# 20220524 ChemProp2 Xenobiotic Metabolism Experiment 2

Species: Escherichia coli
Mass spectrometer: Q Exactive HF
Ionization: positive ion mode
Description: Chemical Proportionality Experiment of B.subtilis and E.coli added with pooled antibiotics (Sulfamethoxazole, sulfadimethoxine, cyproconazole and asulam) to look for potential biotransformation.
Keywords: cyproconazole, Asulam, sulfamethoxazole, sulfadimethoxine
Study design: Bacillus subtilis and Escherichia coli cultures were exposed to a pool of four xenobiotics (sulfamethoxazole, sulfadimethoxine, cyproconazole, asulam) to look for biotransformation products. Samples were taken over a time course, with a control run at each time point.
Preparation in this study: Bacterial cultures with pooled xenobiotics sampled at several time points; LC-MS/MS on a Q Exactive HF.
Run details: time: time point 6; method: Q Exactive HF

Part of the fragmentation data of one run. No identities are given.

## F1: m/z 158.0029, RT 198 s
S (over 33%): 97.0079 125.0026
M (8 to 33%): 106.9923
W (up to 8%): 78.9976

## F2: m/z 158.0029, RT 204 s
S (over 33%): 97.0080 125.0026
M (8 to 33%): 78.9975 106.9922
W (up to 8%): 72.0813 148.0186

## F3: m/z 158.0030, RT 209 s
S (over 33%): 97.0080 125.0027
M (8 to 33%): 78.9976 106.9923
W (up to 8%): 72.0815 113.0600

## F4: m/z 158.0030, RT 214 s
S (over 33%): 97.0080 125.0026
M (8 to 33%): 106.9922
W (up to 8%): 72.0814 78.9975

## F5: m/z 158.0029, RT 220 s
S (over 33%): 97.0080 125.0026
M (8 to 33%): 78.9975 106.9922
W (up to 8%): 72.0814

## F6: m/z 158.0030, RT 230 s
S (over 33%): 97.0080 125.0026
M (8 to 33%): 78.9975 106.9922
W (up to 8%): 72.0814 113.0602 148.0180

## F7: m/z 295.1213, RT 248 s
S (over 33%): 70.0406 127.0125 128.0158
M (8 to 33%): 71.0439 295.1211
W (up to 8%): 71.0377 140.9916 141.9947

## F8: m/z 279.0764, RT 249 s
S (over 33%): 205.0760 233.0709 251.0815 279.0742
W (up to 8%): 149.0228 204.0429 219.0571

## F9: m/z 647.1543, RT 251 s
S (over 33%): 372.0537 374.0508 647.1540
M (8 to 33%): 149.9721 151.9704 198.0342 423.0736 425.0712
W (up to 8%): 135.8192 503.8423

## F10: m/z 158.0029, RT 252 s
S (over 33%): 97.0080 125.0026
M (8 to 33%): 78.9976 106.9922
W (up to 8%): 72.0813 113.0599

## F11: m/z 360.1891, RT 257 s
S (over 33%): 360.1905
M (8 to 33%): 74.0975 224.8125 243.0916 343.1255
W (up to 8%): 62.0199 186.0483

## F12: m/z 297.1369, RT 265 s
S (over 33%): 70.0405 127.0124 128.0156
M (8 to 33%): 71.0374 71.0436 224.8102 297.1365
W (up to 8%): 55.0550 253.0786 283.0301

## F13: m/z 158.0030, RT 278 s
S (over 33%): 97.0080 125.0026
M (8 to 33%): 78.9976 106.9923
W (up to 8%): 72.0814 113.0600 148.0176

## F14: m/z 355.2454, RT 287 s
S (over 33%): 355.2435
M (8 to 33%): 91.0577
W (up to 8%): 73.0473 97.0876 192.2292 285.0086

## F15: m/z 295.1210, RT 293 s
S (over 33%): 70.0406
M (8 to 33%): 71.0438 127.0124 128.0158 295.1212
W (up to 8%): 71.0376

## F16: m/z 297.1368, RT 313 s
S (over 33%): 70.0406
M (8 to 33%): 71.0439 127.0125
W (up to 8%): 71.0376 128.0157 297.1383

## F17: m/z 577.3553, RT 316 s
S (over 33%): 577.3551
M (8 to 33%): 303.3352
W (up to 8%): 95.0171 107.0894 251.1783 253.3078 323.0627 434.5290 458.0196 472.2887

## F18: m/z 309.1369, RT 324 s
S (over 33%): 70.0406 123.0242
M (8 to 33%): 71.0439 80.9481 127.0124 128.0157 213.0536 309.1355
W (up to 8%): 71.0376

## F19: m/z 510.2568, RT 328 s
S (over 33%): 124.9375 167.9796 185.9901 449.2047 510.2560
M (8 to 33%): 142.9479 467.2144
W (up to 8%): 62.9823 219.9556

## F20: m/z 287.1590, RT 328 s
S (over 33%): 62.9824 287.1591
M (8 to 33%): 104.9928 218.2518
W (up to 8%): 218.2266

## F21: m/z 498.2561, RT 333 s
S (over 33%): 167.9795 437.2037
M (8 to 33%): 124.9377 218.0676 498.2537
W (up to 8%): 62.9825 185.9902 303.3283

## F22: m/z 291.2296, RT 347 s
S (over 33%): 291.2289
M (8 to 33%): 57.0706 71.0862 89.0600
W (up to 8%): 85.1017 146.9658 151.0447 209.8663

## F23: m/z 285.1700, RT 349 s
S (over 33%): 171.0139
M (8 to 33%): 153.0030 155.0189 237.0971
W (up to 8%): 221.1023

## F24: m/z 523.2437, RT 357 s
S (over 33%): 88.8395 213.3339 220.0728 220.0987
M (8 to 33%): 74.7487 186.4709 396.5807

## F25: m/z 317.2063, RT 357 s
S (over 33%): 62.9823 317.2063
M (8 to 33%): 104.9925
W (up to 8%): 303.3145

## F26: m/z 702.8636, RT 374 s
S (over 33%): 90.9771 158.9638 226.9515
M (8 to 33%): 221.0018
W (up to 8%): 57.9823 89.9228 134.1105 220.9801 362.9244 464.3589

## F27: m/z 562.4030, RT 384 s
S (over 33%): 74.0970
M (8 to 33%): 57.0706 303.3097
W (up to 8%): 123.9477 377.1935

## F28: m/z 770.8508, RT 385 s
S (over 33%): 90.9771 158.9641 226.9513
M (8 to 33%): 199.1685 224.8843 362.9245
W (up to 8%): 67.0107 84.1196 351.0566 416.8467

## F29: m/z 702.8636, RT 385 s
S (over 33%): 90.9771 158.9642 226.9516
M (8 to 33%): 303.3367
W (up to 8%): 60.0682 226.9265

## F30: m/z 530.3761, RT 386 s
S (over 33%): 74.0970 401.2238
M (8 to 33%): 57.0706 345.1591
W (up to 8%): 90.9771 303.3370 457.2862

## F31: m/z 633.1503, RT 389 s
S (over 33%): 633.1500
W (up to 8%): 254.8628 261.8532 303.3274 337.4037

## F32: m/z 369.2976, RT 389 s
S (over 33%): 369.2993
M (8 to 33%): 96.9219 221.0696
W (up to 8%): 60.0175 70.9470 184.8870 263.8448 295.0272 341.9517

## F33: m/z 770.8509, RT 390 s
S (over 33%): 90.9771 158.9640 226.9515
M (8 to 33%): 362.9241
W (up to 8%): 70.0711 78.8872 224.8787 570.6299

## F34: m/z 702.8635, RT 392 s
S (over 33%): 90.9771 158.9641 226.9513
W (up to 8%): 226.9265 362.9258

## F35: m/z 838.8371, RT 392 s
S (over 33%): 90.9772 158.9642 226.9515
M (8 to 33%): 362.9250
W (up to 8%): 100.9310 109.8806 216.8283 224.8841 668.4877

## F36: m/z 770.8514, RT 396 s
S (over 33%): 90.9770 158.9641 226.9512
M (8 to 33%): 362.9227
W (up to 8%): 143.0158 298.9527

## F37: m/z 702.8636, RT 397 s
S (over 33%): 90.9771 158.9640 226.9514
W (up to 8%): 224.8564 224.8775 362.9261 536.6498

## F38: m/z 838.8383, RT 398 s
S (over 33%): 90.9771 158.9643 218.0284 226.9516
M (8 to 33%): 303.3216 362.9252
W (up to 8%): 307.3310 392.8776 419.2575 737.1396

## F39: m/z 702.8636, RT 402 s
S (over 33%): 90.9771 158.9642 226.9513
M (8 to 33%): 220.2068
W (up to 8%): 362.9247

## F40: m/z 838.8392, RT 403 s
S (over 33%): 90.9770 158.9640 226.9509
M (8 to 33%): 294.9392 362.9257
W (up to 8%): 224.8770 246.2241 325.2337 430.9108 475.7947

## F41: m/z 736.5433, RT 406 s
S (over 33%): 74.0970
M (8 to 33%): 57.0705 439.2007 495.2638
W (up to 8%): 52.9267 91.9824 182.7915

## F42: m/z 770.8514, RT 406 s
S (over 33%): 90.9770 158.9641 226.9515
M (8 to 33%): 219.9418 362.9256
W (up to 8%): 198.0759

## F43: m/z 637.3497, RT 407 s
S (over 33%): 637.3491
M (8 to 33%): 303.3087
W (up to 8%): 54.8926 125.9436 137.9282 149.1573 158.9634 303.3457 626.8940

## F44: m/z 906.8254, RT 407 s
S (over 33%): 90.9773 158.9637 226.9514
M (8 to 33%): 224.8806 362.9258
W (up to 8%): 581.5571 714.4058

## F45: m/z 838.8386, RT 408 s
S (over 33%): 90.9771 158.9639 226.9515
M (8 to 33%): 362.9254
W (up to 8%): 150.1025 172.0316 224.8781 527.0135 770.5322

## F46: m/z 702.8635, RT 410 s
S (over 33%): 90.9771 158.9639 226.9513
W (up to 8%): 221.9840 362.9251

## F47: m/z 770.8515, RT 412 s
S (over 33%): 90.9771 158.9640 226.9513
M (8 to 33%): 220.1619
W (up to 8%): 362.9265

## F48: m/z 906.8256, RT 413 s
S (over 33%): 90.9771 158.9640 226.9511
M (8 to 33%): 219.7694 362.9256
W (up to 8%): 195.8538 430.9122 776.2167

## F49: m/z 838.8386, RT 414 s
S (over 33%): 90.9770 158.9639 226.9514
M (8 to 33%): 362.9250
W (up to 8%): 110.0326 303.3434 536.6901 638.5309

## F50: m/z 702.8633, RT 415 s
S (over 33%): 90.9771 158.9640 226.9513
M (8 to 33%): 217.9889
W (up to 8%): 303.3186 362.9280

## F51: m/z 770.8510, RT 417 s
S (over 33%): 90.9771 158.9641 226.9515
M (8 to 33%): 362.9252
W (up to 8%): 303.3193

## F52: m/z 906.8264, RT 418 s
S (over 33%): 90.9770 158.9640 226.9512
M (8 to 33%): 362.9260 430.9129
W (up to 8%): 303.3160 435.9718 500.1281

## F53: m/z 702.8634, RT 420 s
S (over 33%): 90.9770 158.9641 226.9512
M (8 to 33%): 217.9857
W (up to 8%): 362.9249

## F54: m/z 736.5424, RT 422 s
S (over 33%): 74.0970
M (8 to 33%): 57.0706 217.8779 217.9043 439.1984 495.2643 551.3279
W (up to 8%): 105.0417 114.0817 355.8929

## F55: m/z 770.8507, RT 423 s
S (over 33%): 90.9770 158.9639 226.9513
W (up to 8%): 226.9764 294.9370 303.3408 362.9258

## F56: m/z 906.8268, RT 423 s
S (over 33%): 90.9770 158.9640 226.9513
M (8 to 33%): 294.9395 303.3425 362.9257
W (up to 8%): 69.0823 110.0939 430.9134

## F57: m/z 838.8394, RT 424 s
S (over 33%): 90.9771 158.9642 226.9514
M (8 to 33%): 362.9264
W (up to 8%): 309.0164 546.2430

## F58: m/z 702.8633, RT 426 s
S (over 33%): 90.9771 158.9640 226.9512
M (8 to 33%): 217.9873
W (up to 8%): 362.9263

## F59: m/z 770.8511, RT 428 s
S (over 33%): 90.9771 158.9640 226.9512
M (8 to 33%): 362.9260
W (up to 8%): 303.3329

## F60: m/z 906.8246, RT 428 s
S (over 33%): 90.9771 158.9639 226.9515
M (8 to 33%): 362.9245
W (up to 8%): 294.9388 303.3271 430.9132 594.5987 606.1964
